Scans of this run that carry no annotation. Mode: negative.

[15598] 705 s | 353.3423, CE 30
mz|Intensity
353.345|999
69.750|68
106.843|66
78.577|64

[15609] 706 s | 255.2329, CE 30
mz|Intensity
255.233|999
87.009|7

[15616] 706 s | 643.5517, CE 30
mz|Intensity
165.794|999
578.612|898
183.424|833
140.381|819
300.186|722

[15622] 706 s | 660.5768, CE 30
mz|Intensity
169.886|999
155.185|991
221.097|880
81.906|808

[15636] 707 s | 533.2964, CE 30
mz|Intensity
59.014|999
272.856|464
97.066|410
233.028|401

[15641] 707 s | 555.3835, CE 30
mz|Intensity
555.388|999
59.014|819
353.984|695
253.219|643
64.012|614
299.682|570
381.288|568
69.879|554
185.925|546

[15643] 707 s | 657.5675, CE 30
mz|Intensity
144.769|999
134.776|874
175.700|828
155.328|823
80.857|780
70.960|770
139.779|747
72.226|712

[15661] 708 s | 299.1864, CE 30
mz|Intensity
299.189|999
59.014|660
87.009|580
241.185|383
74.046|335

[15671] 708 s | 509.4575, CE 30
mz|Intensity
509.457|999
491.440|260
147.037|254
69.970|248
164.975|236

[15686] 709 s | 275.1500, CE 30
mz|Intensity
275.153|999
59.014|814
143.072|474
265.327|303
99.046|295
220.005|292

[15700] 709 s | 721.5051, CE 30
mz|Intensity
87.593|999
134.085|959
177.367|939
171.461|860

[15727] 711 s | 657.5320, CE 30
mz|Intensity
342.947|999
508.354|999
402.012|986
99.045|918

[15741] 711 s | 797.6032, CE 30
mz|Intensity
288.293|999
241.218|316
737.585|251
289.298|56

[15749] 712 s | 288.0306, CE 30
mz|Intensity
59.014|999
227.973|127
203.973|115
185.962|34
228.980|30

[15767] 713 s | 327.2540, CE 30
mz|Intensity
327.257|999
59.014|505
309.248|275
307.815|176

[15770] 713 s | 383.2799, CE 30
mz|Intensity
383.279|999
56.102|464

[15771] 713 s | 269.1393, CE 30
mz|Intensity
269.213|999
269.250|994
269.177|241
269.143|152

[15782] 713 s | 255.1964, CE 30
mz|Intensity
255.197|999
87.008|60

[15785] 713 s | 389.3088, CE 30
mz|Intensity
59.014|999
254.739|62
189.930|50
140.934|47

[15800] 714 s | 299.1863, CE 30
mz|Intensity
59.014|999
299.189|945
87.009|602
281.215|483
170.066|384
216.911|355

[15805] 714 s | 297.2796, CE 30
mz|Intensity
297.281|999
134.123|213
181.062|210
281.060|203
120.963|195
59.014|189

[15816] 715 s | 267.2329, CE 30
mz|Intensity
267.233|999
65.272|65

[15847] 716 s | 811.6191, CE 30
mz|Intensity
288.293|999
241.217|329
737.584|246
466.294|53
289.296|49
287.286|30
738.586|28
168.043|26
224.069|20
242.221|19
448.283|13

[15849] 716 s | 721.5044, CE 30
mz|Intensity
166.473|999
420.587|915
116.641|863

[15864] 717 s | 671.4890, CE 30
mz|Intensity
292.746|999
203.940|929

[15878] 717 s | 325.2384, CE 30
mz|Intensity
325.237|999
59.014|204

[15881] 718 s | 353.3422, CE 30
mz|Intensity
353.343|999
353.227|6
353.252|5

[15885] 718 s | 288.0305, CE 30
mz|Intensity
59.014|999
227.974|150
203.974|97
185.963|49
228.982|39
215.888|23
56.942|21
71.884|19
156.990|18

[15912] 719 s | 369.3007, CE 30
mz|Intensity
59.014|999
351.292|928
99.008|850
51.002|720
132.122|689
88.992|681

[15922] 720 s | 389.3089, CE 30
mz|Intensity
59.014|999
99.045|66
56.988|53
87.009|53

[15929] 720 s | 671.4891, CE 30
mz|Intensity
77.210|999
92.778|885
145.376|795

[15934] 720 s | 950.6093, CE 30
mz|Intensity
141.017|999
305.249|86
670.764|56
227.159|40

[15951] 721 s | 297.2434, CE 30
mz|Intensity
297.243|999
193.232|36

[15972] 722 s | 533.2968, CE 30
mz|Intensity
113.062|999
59.014|891
87.887|861
125.978|777

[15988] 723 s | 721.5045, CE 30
mz|Intensity
464.603|999
235.366|960
376.963|941
170.424|937
152.519|915
422.812|849
154.414|824
101.838|793
184.157|784

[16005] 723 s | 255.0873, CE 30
mz|Intensity
255.086|999
54.041|964

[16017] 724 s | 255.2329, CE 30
mz|Intensity
255.232|999
87.008|7

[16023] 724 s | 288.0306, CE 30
mz|Intensity
59.014|999
227.973|151
203.973|110
228.981|49
185.963|47

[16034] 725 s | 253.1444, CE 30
mz|Intensity
209.155|999
253.146|182

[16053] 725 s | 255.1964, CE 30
mz|Intensity
255.197|999
243.746|53

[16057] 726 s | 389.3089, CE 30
mz|Intensity
59.014|999
113.062|55
112.032|53
371.893|46

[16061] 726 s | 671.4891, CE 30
mz|Intensity
534.094|999
138.884|991
492.404|917
121.838|848
187.056|811

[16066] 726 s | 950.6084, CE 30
mz|Intensity
141.017|999
909.267|81
263.791|69

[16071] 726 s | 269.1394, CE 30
mz|Intensity
68.069|999

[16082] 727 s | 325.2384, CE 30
mz|Intensity
325.239|999
131.999|225

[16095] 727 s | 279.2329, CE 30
mz|Intensity
279.234|999
75.783|106
59.014|104
82.196|94
66.246|93
55.799|88
98.181|86

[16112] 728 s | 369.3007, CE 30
mz|Intensity
369.306|999
59.014|351
256.850|203
143.054|198
66.911|180

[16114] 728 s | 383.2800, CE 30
mz|Intensity
383.283|999
59.014|455
268.038|329
290.229|327
99.046|321
344.217|307
74.890|303
86.034|295

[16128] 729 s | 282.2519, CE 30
mz|Intensity
282.252|999
81.398|84
70.396|77
82.418|75
54.203|72
222.792|70
86.678|68

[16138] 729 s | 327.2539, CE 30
mz|Intensity
327.257|999
59.014|406
309.243|199
113.061|146

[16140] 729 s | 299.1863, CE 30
mz|Intensity
59.014|999
299.189|934
87.009|748
166.797|380
93.041|349
63.994|348
73.030|314

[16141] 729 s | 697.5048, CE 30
mz|Intensity
113.061|999
78.027|849
90.855|846
346.147|830
164.372|801

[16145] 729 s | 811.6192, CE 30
mz|Intensity
288.292|999
241.219|262
737.581|207
311.995|51

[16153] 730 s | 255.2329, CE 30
mz|Intensity
255.233|999
87.008|7

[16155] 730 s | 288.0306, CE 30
mz|Intensity
59.014|999
227.973|163
203.973|114
185.963|61
228.983|33
62.894|21

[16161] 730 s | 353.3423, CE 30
mz|Intensity
353.346|999
85.082|112
254.230|103
105.118|99

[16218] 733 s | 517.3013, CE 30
mz|Intensity
59.014|999
87.009|410
242.094|389
354.380|369

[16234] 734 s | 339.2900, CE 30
mz|Intensity
339.290|999
184.931|76

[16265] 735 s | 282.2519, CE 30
mz|Intensity
282.252|999
99.046|79
51.579|66
139.561|63
263.607|62
100.668|58

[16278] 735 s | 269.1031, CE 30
mz|Intensity
72.993|999

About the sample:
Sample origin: Caenorhabditis elegans
MS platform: Thermo Orbitrap ID-X Tribrid
Sample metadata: genotype: osm-8(dr170) ptr-23(dr180) double mutant; medium: NGM plates with OP50, 51 mM NaCl; material: whole worms (day 1 adults); method: negative mode lipidomics, C18; time: day 1 adult; chromatography: Reversed phase; Thermo Accucore Vanquish C18+ UHPLC (100 x 2.1mm, 1.5um)
Project: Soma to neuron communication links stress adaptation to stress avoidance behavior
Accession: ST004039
